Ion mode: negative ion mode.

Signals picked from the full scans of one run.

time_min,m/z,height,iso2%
17.55,1029.613,2.0e1,-
17.55,182.989,1.2e1,-
17.56,699.507,2.6e1,-
17.56,265.148,7.8e0,-
17.56,723.578,1.5e1,-
17.56,337.206,7.1e0,-
17.57,765.575,1.3e1,-
17.58,695.555,3.8e1,-
17.58,137.896,1.8e1,-
17.58,859.571,6.1e0,-
17.59,212.838,4.1e1,-
17.59,653.500,2.0e1,-
17.59,339.195,1.9e1,-
17.60,221.805,3.1e1,-
17.60,671.508,2.5e1,-
17.60,466.344,1.9e1,-
17.60,141.922,1.0e1,-
17.61,713.173,1.6e1,-
17.61,806.632,4.0e1,-
17.61,467.328,3.0e1,-
17.61,198.829,1.0e1,-
17.62,806.622,4.6e1,-
17.62,685.521,3.2e1,-
17.62,759.618,2.2e1,-
17.62,219.876,8.6e0,-
17.63,136.860,1.8e1,-
17.63,639.487,1.7e1,-
17.63,901.680,1.6e1,-
17.63,293.180,1.0e1,-
17.64,916.695,1.9e1,-
17.64,482.342,1.4e1,-
17.65,713.509,1.5e1,-
17.65,223.026,1.4e1,-
17.66,915.663,2.7e1,-
17.67,529.431,4.6e1,-
17.67,473.255,2.5e1,-
17.67,482.331,1.2e1,-
17.67,120.899,1.1e1,-
17.67,102.933,9.5e0,-
17.69,683.510,2.7e1,-
17.70,618.965,9.3e0,-
17.70,109.936,6.1e0,-
17.72,719.468,4.4e1,-
17.72,238.835,1.4e1,-
17.72,691.546,2.6e1,-
17.72,723.595,2.0e1,-
17.72,917.666,1.8e1,-
17.73,813.412,9.1e0,-
17.74,349.232,1.9e1,-
17.74,795.598,1.9e1,-
17.74,466.353,1.7e1,-
17.74,655.517,1.3e1,-
17.74,142.929,8.1e0,-
17.75,222.845,2.0e1,-
17.75,139.942,1.1e1,-
17.75,668.535,8.1e0,-
17.76,613.437,3.4e1,-
17.76,713.174,1.4e1,-
17.76,145.921,1.3e1,-
17.77,485.287,3.6e1,-
17.77,263.168,2.7e1,-
17.77,125.933,2.3e1,-
17.78,451.331,3.8e1,-
17.78,683.503,3.0e1,-
17.78,125.927,2.6e1,-
17.78,407.269,2.2e1,-
17.78,925.253,2.0e1,-
17.78,681.498,1.6e1,-
17.78,572.435,2.7e1,-
17.79,667.511,1.4e1,-
17.84,117.933,4.8e1,-
17.85,143.866,3.9e1,-
17.86,316.739,4.0e1,-
17.86,129.870,2.9e1,-
17.87,190.837,3.4e1,-
17.87,379.694,2.2e1,-
17.89,313.731,1.8e1,-
17.89,157.866,3.3e1,-
17.89,159.861,3.2e1,-
17.89,122.893,2.8e1,-
17.90,322.775,1.8e1,-
17.91,187.858,2.7e1,-
17.92,170.872,4.7e1,-
17.92,287.803,4.1e1,-
17.92,673.607,2.8e1,-
17.92,112.985,2.8e1,-
17.93,135.902,2.9e1,-
17.93,679.601,2.1e1,-
17.93,352.759,1.9e1,-
17.93,765.563,1.8e1,-
17.93,316.813,1.3e1,-
17.94,138.906,3.0e1,-
17.94,138.870,2.9e1,-
17.94,738.559,2.6e1,-
17.94,410.753,2.3e1,-
17.94,677.601,2.3e1,-
17.94,182.857,1.7e1,-
17.94,114.947,1.3e1,-
17.94,252.836,4.1e1,-
17.94,761.579,3.1e1,-
17.94,539.703,2.9e1,-
17.94,689.625,2.5e1,-
17.94,669.623,2.1e1,-
17.94,230.865,1.6e1,-
17.95,136.874,4.3e1,-
17.95,611.694,3.9e1,-
17.95,172.875,3.4e1,-
17.95,647.621,1.6e1,-
17.95,123.900,1.6e1,-
17.96,134.873,3.5e1,-
17.96,527.694,3.1e1,-
17.96,421.785,2.5e1,-
17.96,755.561,2.3e1,-
17.96,332.805,2.2e1,-
17.96,346.791,1.6e1,-
17.96,483.724,9.4e0,-
17.97,174.878,4.7e1,-
17.97,379.788,3.8e1,-
17.97,492.717,2.5e1,-
17.97,722.579,2.1e1,-
17.97,245.803,2.0e1,-
17.97,701.622,1.9e1,-
17.97,171.875,1.5e1,-
17.97,308.866,1.4e1,-
17.97,775.574,1.4e1,-
17.98,658.652,4.3e1,-
17.98,537.711,3.7e1,-
17.98,521.713,3.1e1,-
17.98,751.575,2.1e1,-
17.98,508.733,2.0e1,-
17.98,162.936,1.6e1,-
17.99,334.788,4.7e1,-
17.99,578.701,1.6e1,-
17.99,517.681,1.2e1,-
18.00,421.795,2.7e1,-
18.00,515.696,2.3e1,-
18.00,679.623,2.0e1,-
18.00,117.939,1.6e1,-
18.00,115.925,1.4e1,-
18.00,615.709,4.8e1,-
18.00,699.632,3.0e1,-
18.00,650.636,2.8e1,-
18.00,378.781,1.7e1,-
18.01,496.714,3.4e1,-
18.01,724.629,2.0e1,-
18.01,691.629,1.6e1,-
18.02,364.800,4.2e1,-
18.02,219.876,2.9e1,-
18.02,138.909,1.9e1,-
18.02,778.557,1.5e1,-
18.02,145.876,1.4e1,-
18.02,478.706,9.9e0,-
18.03,420.786,4.0e1,-
18.03,215.868,1.6e1,-
18.03,132.873,1.3e1,-
18.03,191.933,1.2e1,-
18.03,756.568,1.2e1,-
18.04,334.797,4.8e1,-
18.04,145.933,3.7e1,-
18.04,290.800,2.5e1,-
18.04,786.569,1.7e1,-
18.04,567.705,1.2e1,-
18.04,454.770,1.1e1,-
18.04,105.938,8.8e0,-
18.05,101.943,1.9e1,-
18.05,542.714,1.8e1,-
18.05,100.935,1.4e1,-
18.05,387.799,1.3e1,-
18.05,178.981,9.1e0,-
18.05,571.707,2.1e1,-
18.05,710.604,1.5e1,-
18.05,643.639,1.2e1,-
18.06,172.869,3.0e1,-
18.06,253.842,2.3e1,-
18.06,616.608,8.1e0,-
18.07,526.705,1.6e1,-
18.07,183.014,1.6e1,-
18.07,860.555,1.5e1,-
18.08,264.867,2.2e1,-
18.08,215.865,1.6e1,-
18.08,294.832,1.2e1,-
18.09,135.903,1.6e1,-
18.09,391.814,1.2e1,-
18.09,208.841,1.0e1,-
18.10,424.778,3.5e1,-
18.10,379.780,2.7e1,-
18.10,757.597,1.8e1,-
18.10,482.770,1.2e1,-
18.10,669.651,1.0e1,-
18.11,137.009,4.6e1,-
18.11,671.649,3.0e1,-
18.11,408.786,2.5e1,-
18.11,261.872,2.0e1,-
18.11,755.590,1.7e1,-
18.11,351.788,6.5e0,-
18.11,407.779,8.1e0,-
18.12,582.706,1.6e1,-
18.13,103.954,6.6e0,-
18.15,420.790,3.5e1,-
18.15,103.922,2.7e1,-
18.15,435.730,2.2e1,-
18.15,116.931,1.9e1,-
18.15,219.879,1.5e1,-
18.15,387.791,1.1e1,-
18.16,453.784,4.1e1,-
18.16,716.643,2.6e1,-
18.16,162.936,9.2e0,-
18.16,115.920,7.1e0,-
18.16,246.810,4.1e0,-
18.16,615.724,2.2e1,-
18.16,607.656,1.1e1,-
18.19,367.805,7.1e0,-
18.20,145.931,2.6e1,-
18.20,289.801,9.5e0,-
18.20,294.822,7.1e0,-
18.22,162.892,1.7e1,-
18.22,619.675,8.1e0,-
18.22,376.790,6.2e0,-
18.22,504.707,6.0e0,-
18.22,671.641,1.6e1,-
18.22,701.648,4.1e0,-
18.23,467.781,1.5e1,-
18.23,105.938,8.1e0,-
18.24,669.644,7.1e0,-
18.24,742.567,4.1e0,-
18.25,480.727,1.1e1,-
18.25,658.652,1.1e1,-
18.25,136.914,1.1e1,-
18.25,308.868,8.1e0,-
18.25,387.797,8.1e0,-
18.25,162.988,6.1e0,-
18.26,352.860,2.7e1,-
18.26,100.932,8.1e0,-
18.26,543.696,4.8e0,-
18.27,134.865,9.1e0,-
18.27,521.713,8.1e0,-
18.27,118.994,7.1e0,-
18.28,144.948,1.2e1,-
18.28,336.793,8.1e0,-
18.28,344.875,5.1e0,-
18.29,152.899,2.5e1,-
18.29,435.724,1.3e1,-
18.29,353.860,7.1e0,-
18.29,388.800,7.1e0,-
18.29,171.875,6.3e0,-
18.29,392.792,6.1e0,-
18.29,103.949,4.1e0,-
18.30,218.870,3.4e1,-
18.30,183.018,1.9e1,-
18.30,574.719,5.1e0,-
18.31,554.717,1.4e1,-
18.32,115.924,1.0e1,-
18.33,334.791,1.8e1,-
18.33,480.717,9.1e0,-
18.33,465.775,8.1e0,-
18.33,611.719,5.1e0,-
18.33,576.664,6.1e0,-
18.33,642.634,6.1e0,-
18.34,100.956,7.4e0,-
18.34,646.651,7.1e0,-
18.35,625.670,7.1e0,-
18.35,156.904,6.1e0,-
18.35,629.658,4.1e0,-
18.36,103.919,1.7e1,-
18.36,771.590,4.1e0,-
18.38,159.890,7.1e0,-
18.38,182.898,6.7e0,-
18.38,231.873,3.0e0,-
18.39,162.894,1.2e1,-
18.39,615.729,1.1e1,-
18.39,429.800,6.6e0,-
18.39,498.801,5.1e0,-
18.39,620.020,2.0e0,-
18.40,262.860,2.6e1,-
18.41,307.864,3.2e1,-
18.41,134.987,1.2e1,-
18.41,103.952,7.1e0,-
18.42,145.933,2.3e1,-
18.42,494.701,5.1e0,-
18.42,206.925,4.4e0,-
18.42,684.602,3.0e0,-
18.43,104.929,4.1e0,-
18.43,550.708,2.0e0,-
18.43,105.943,7.1e0,-
18.43,605.690,6.1e0,-
18.43,196.897,4.1e0,-
18.44,416.800,6.1e0,-
18.44,130.891,5.1e0,-
18.44,230.866,4.1e0,-
18.44,642.653,3.0e0,-
18.44,142.951,2.0e0,-
18.45,334.796,1.7e1,-
18.45,164.892,8.1e0,-
18.45,347.793,3.0e0,-
18.46,183.014,1.4e1,-
18.46,178.982,1.1e1,-
18.46,160.896,1.0e1,-
18.46,379.786,8.1e0,-
18.46,346.872,3.0e0,-
18.46,143.953,3.0e0,-
18.47,150.918,8.1e0,-
18.47,118.951,4.1e0,-
18.47,487.756,3.0e0,-
18.47,347.793,3.0e0,-
18.48,173.873,2.6e1,-
18.48,290.793,7.1e0,-
18.48,105.934,6.9e0,-
18.49,183.018,1.9e1,-
18.49,134.990,1.3e1,-
18.49,134.872,4.1e0,-
18.49,103.919,1.2e1,-
18.49,178.977,1.0e1,-
18.49,178.865,3.0e0,-
18.49,168.894,2.0e0,-
18.50,217.861,3.0e1,-
18.50,576.711,6.5e0,-
18.50,689.644,2.0e0,-
18.51,262.865,2.6e1,-
18.51,643.612,4.1e0,-
18.51,142.945,4.1e0,-
18.51,274.875,2.0e0,-
18.51,573.704,2.0e0,-
18.52,671.632,8.1e0,-
18.53,334.786,1.1e1,-
18.54,263.870,3.0e1,-
18.54,156.885,5.9e0,-
18.54,159.895,9.2e0,-
18.54,206.911,6.1e0,-
18.54,115.920,5.1e0,-
18.54,151.928,3.9e0,-
18.54,414.776,3.0e0,-
18.55,173.871,2.8e1,-
18.55,104.924,4.1e0,-
18.55,460.743,3.0e0,-
18.56,144.892,5.1e0,-
18.56,396.800,3.0e0,-
18.57,171.879,4.3e0,-
18.57,584.657,4.1e0,-
18.57,623.685,3.0e0,-
18.57,645.655,2.0e0,-
18.58,114.946,3.0e0,-
18.59,162.896,1.2e1,-
18.59,505.721,4.1e0,-
18.59,640.659,2.0e0,-
18.60,118.992,9.1e0,-
18.60,105.935,7.6e0,-
18.60,128.931,7.1e0,-
18.60,162.983,1.7e1,-
18.60,117.929,6.1e0,-
18.61,459.762,7.1e0,-
18.62,533.699,1.0e1,-
18.62,194.917,4.1e0,-
18.62,665.083,3.0e0,-
18.62,118.939,3.0e0,-
18.62,226.833,2.0e0,-
18.63,174.885,1.3e1,-
18.64,206.973,1.6e1,-
18.64,183.014,1.4e1,-
18.64,182.898,4.1e0,-
18.65,173.876,2.2e1,-
18.65,116.927,1.4e1,-
18.65,152.894,1.3e1,-
18.65,408.770,6.1e0,-
18.65,140.904,5.1e0,-
18.65,137.008,4.9e1,-
18.65,576.670,6.1e0,-
18.66,160.893,1.1e1,-
18.66,180.895,9.1e0,-
18.66,394.747,4.1e0,-
18.66,259.885,3.7e0,-
18.68,128.929,5.1e0,-
18.69,103.921,1.4e1,-
18.69,129.936,3.0e0,-
18.70,177.866,3.0e0,-
18.71,115.921,5.1e0,-
18.72,116.935,9.6e0,-
18.72,101.946,5.4e0,-
18.73,420.779,7.1e0,-
18.73,146.891,5.1e0,-
18.74,130.887,4.1e0,-
18.75,134.986,1.4e1,-
18.76,116.929,1.8e1,-
18.76,150.914,7.1e0,-
18.76,344.873,4.3e0,-
18.76,172.870,5.1e0,-
18.77,173.871,2.4e1,-
18.77,262.863,1.5e1,-
18.77,219.876,3.0e0,-
18.79,658.674,5.1e0,-
18.80,175.852,3.0e0,-
18.81,118.991,8.9e0,-
18.81,396.845,5.1e0,-
18.81,196.883,4.1e0,-
18.82,176.845,4.5e0,-
18.82,401.790,4.1e0,-
18.82,183.906,3.0e0,-
18.82,259.880,2.0e0,-
18.82,218.832,4.1e0,-
18.83,100.933,1.1e1,-
18.84,190.929,3.5e1,-
